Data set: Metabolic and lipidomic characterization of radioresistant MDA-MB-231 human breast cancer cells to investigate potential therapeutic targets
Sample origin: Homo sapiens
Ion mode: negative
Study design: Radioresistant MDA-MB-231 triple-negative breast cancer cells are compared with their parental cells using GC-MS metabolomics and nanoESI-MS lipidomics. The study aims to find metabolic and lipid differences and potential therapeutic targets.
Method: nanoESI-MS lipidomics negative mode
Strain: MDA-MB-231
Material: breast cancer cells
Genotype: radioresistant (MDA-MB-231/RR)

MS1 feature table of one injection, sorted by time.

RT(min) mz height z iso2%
1.08 548.2 2.9e3 - -
1.08 638.2 2.9e3 - -
1.08 789.4 6.6e3 - -
1.08 606.6 6.0e3 - -
1.08 632.9 4.7e3 - -
1.08 807.3 4.5e3 - -
1.08 594.8 4.2e3 - -
1.08 549.0 3.2e3 - -
1.08 792.5 3.2e3 - -
1.08 861.6 3.1e3 - -
1.08 1066.6 3.0e3 - -
1.08 834.0 2.8e3 - -
1.09 582.1 6.1e3 - -
1.09 832.3 2.9e3 - -
1.09 1068.6 2.9e3 1 -
1.09 639.9 2.7e3 - -
1.09 616.4 4.5e3 - -
1.09 637.2 2.4e3 - -
1.09 747.7 6.2e3 - -
1.09 581.0 4.1e3 - -
1.09 721.6 3.2e3 - -
1.09 634.9 2.8e3 - -
1.09 588.3 5.5e3 - -
1.09 568.1 4.7e3 - -
1.09 1041.5 3.5e3 - -
1.09 630.3 3.3e3 - -
1.09 1065.6 2.9e3 - -
1.09 820.4 2.9e3 - -
1.09 812.4 2.5e3 - -
1.09 818.4 4.7e3 - -
1.09 718.8 4.3e3 - -
1.09 577.2 3.6e3 - -
1.09 1065.3 2.7e3 - -
1.09 596.6 2.6e3 - -
1.10 509.1 5.7e3 - -
1.10 589.1 3.6e3 - -
1.10 599.5 3.3e3 - -
1.10 816.4 2.9e3 - -
1.10 836.6 3.4e3 1 -
1.10 774.5 3.2e3 - -
1.10 641.1 2.6e3 - -
1.10 1011.8 2.5e3 - -
1.10 549.6 2.5e3 - -
1.10 615.8 5.0e3 1 -
1.10 582.2 5.6e3 - -
1.10 568.6 2.8e3 - -
1.10 576.5 2.8e3 - -
1.10 590.1 5.8e3 - -
1.10 666.1 2.5e3 - -
1.10 1064.8 2.4e3 - -
1.11 748.6 5.7e3 1 -
1.11 863.6 4.2e3 1 -
1.11 550.1 4.1e3 - -
1.11 750.6 3.8e3 - -
1.11 834.2 2.9e3 - -
1.11 807.1 4.3e3 - -
1.11 580.2 4.7e3 - -
1.11 577.4 4.1e3 - -
1.11 773.6 3.5e3 - -
1.11 719.6 3.4e3 1 -
1.11 745.5 2.5e3 - -
1.11 592.1 5.2e3 - -
1.11 592.2 5.0e3 - -
1.11 600.0 3.7e3 - -
1.11 775.7 3.4e3 - -
1.11 599.9 3.4e3 - -
1.11 567.8 3.2e3 - -
1.12 766.5 3.3e3 - -
1.12 1068.8 2.7e3 - -
1.12 587.9 5.7e3 - -
1.12 887.6 5.5e3 - -
1.12 614.1 4.9e3 - -
1.12 831.2 2.9e3 - -
1.12 618.1 2.9e3 - -
1.12 1088.5 2.8e3 - -
1.12 773.2 2.7e3 - -
1.12 1066.5 3.2e3 - -
1.12 606.9 5.8e3 - -
1.12 596.1 5.3e3 - -
1.12 558.1 3.9e3 - -
1.12 560.5 3.8e3 - -
1.12 766.5 3.4e3 - -
1.12 617.1 3.2e3 - -
1.12 833.3 3.1e3 - -
1.12 861.7 2.8e3 - -
1.12 551.2 4.1e3 - -
1.12 1038.5 3.4e3 - -
1.13 591.6 3.3e3 - -
1.13 810.6 3.2e3 1 -
1.13 636.0 3.0e3 - -
1.13 774.6 2.9e3 - -
1.13 599.0 2.9e3 - -
1.13 744.6 2.6e3 - -
1.13 598.3 3.2e3 - -
1.13 1068.1 3.0e3 1 -
1.13 831.6 2.8e3 - -
1.13 804.4 2.5e3 - -
1.13 578.1 6.2e3 - -
1.13 537.9 5.5e3 - -
1.13 615.1 3.6e3 - -
1.13 818.1 3.5e3 - -
1.13 575.7 3.1e3 - -
1.13 553.3 2.6e3 - -
1.13 887.8 4.6e3 1 -
1.13 511.4 4.0e3 - -
1.13 819.5 3.9e3 - -
1.13 568.5 3.3e3 - -
1.13 883.7 2.5e3 - -
1.13 1068.4 2.5e3 - -
1.13 610.0 6.5e3 - -
1.13 567.1 5.9e3 - -
1.13 616.1 5.8e3 - -
1.13 593.8 5.5e3 - -
1.13 636.8 3.3e3 - -
1.13 809.7 3.0e3 - -
1.13 790.8 2.7e3 - -
1.14 534.2 4.3e3 - -
1.14 557.9 3.6e3 - -
1.14 863.6 3.4e3 - -
1.14 549.4 2.9e3 - -
1.14 604.9 2.8e3 - -
1.14 560.7 6.5e3 - -
1.14 818.3 5.2e3 - -
1.14 556.7 5.2e3 - -
1.14 632.7 4.8e3 - -
1.14 863.9 2.4e3 - -
1.14 809.1 4.2e3 - -
1.14 578.6 3.7e3 - -
1.14 512.0 2.8e3 - -
1.14 538.2 6.3e3 - -
1.14 1040.6 3.1e3 - -
1.14 599.0 2.8e3 - -
1.14 618.1 2.5e3 - -
1.15 785.3 5.8e3 - -
1.15 551.2 4.0e3 - -
1.15 835.5 4.0e3 - -
1.15 721.6 3.8e3 - -
1.15 510.4 3.2e3 - -
1.15 579.7 3.1e3 - -
1.15 639.1 2.8e3 - -
1.15 589.6 2.8e3 - -
1.15 844.5 2.5e3 - -
1.15 745.5 2.5e3 - -
1.15 759.3 4.5e3 - -
1.15 1040.3 3.1e3 - -
1.15 590.1 5.7e3 - -
1.15 576.1 5.1e3 - -
1.15 592.1 4.9e3 - -
1.15 597.3 4.1e3 - -
1.15 591.2 3.9e3 - -
1.15 540.2 3.5e3 1 -
1.15 762.1 3.4e3 - -
1.15 550.7 2.6e3 - -
1.15 628.3 2.6e3 - -
1.15 628.2 2.5e3 - -
1.15 761.6 4.5e3 - -
1.15 806.2 4.2e3 - -
1.15 746.5 3.1e3 - -
1.15 634.9 2.9e3 - -
1.15 552.3 3.1e3 - -
1.15 836.4 2.9e3 1 -
1.16 807.6 6.6e3 1 -
1.16 558.2 6.2e3 - -
1.16 607.2 5.1e3 - -
1.16 632.3 4.0e3 - -
1.16 512.0 3.0e3 - -
1.16 612.5 6.3e3 - -
1.16 556.8 5.2e3 - -
1.16 784.9 4.6e3 - -
1.16 595.0 4.2e3 - -
1.16 762.4 3.6e3 - -
1.16 533.1 3.1e3 - -
1.16 776.7 2.7e3 1 -
1.16 666.2 2.5e3 - -
1.16 596.2 6.3e3 - -
1.16 722.5 3.2e3 - -
1.16 832.1 2.5e3 - -
1.16 745.6 2.5e3 - -
1.17 608.1 6.4e3 - -
1.17 805.2 3.5e3 - -
1.17 595.7 2.9e3 - -
1.17 588.2 5.4e3 - -
1.17 559.7 4.6e3 - -
1.17 510.4 4.0e3 - -
1.17 630.9 3.8e3 - -
1.17 578.7 3.2e3 - -
1.17 626.3 3.0e3 - -
1.17 1038.6 2.5e3 - -
1.17 1012.5 2.4e3 1 -
1.17 538.1 5.6e3 - -
1.17 550.1 4.4e3 - -
1.17 596.6 4.3e3 - -
1.17 606.1 3.5e3 - -
1.17 774.5 3.4e3 - -
1.17 599.9 3.2e3 - -
1.17 833.6 2.8e3 - -
1.17 626.2 2.7e3 - -
1.17 767.6 2.5e3 - -
1.17 558.5 6.7e3 - -
1.17 583.7 6.5e3 - -
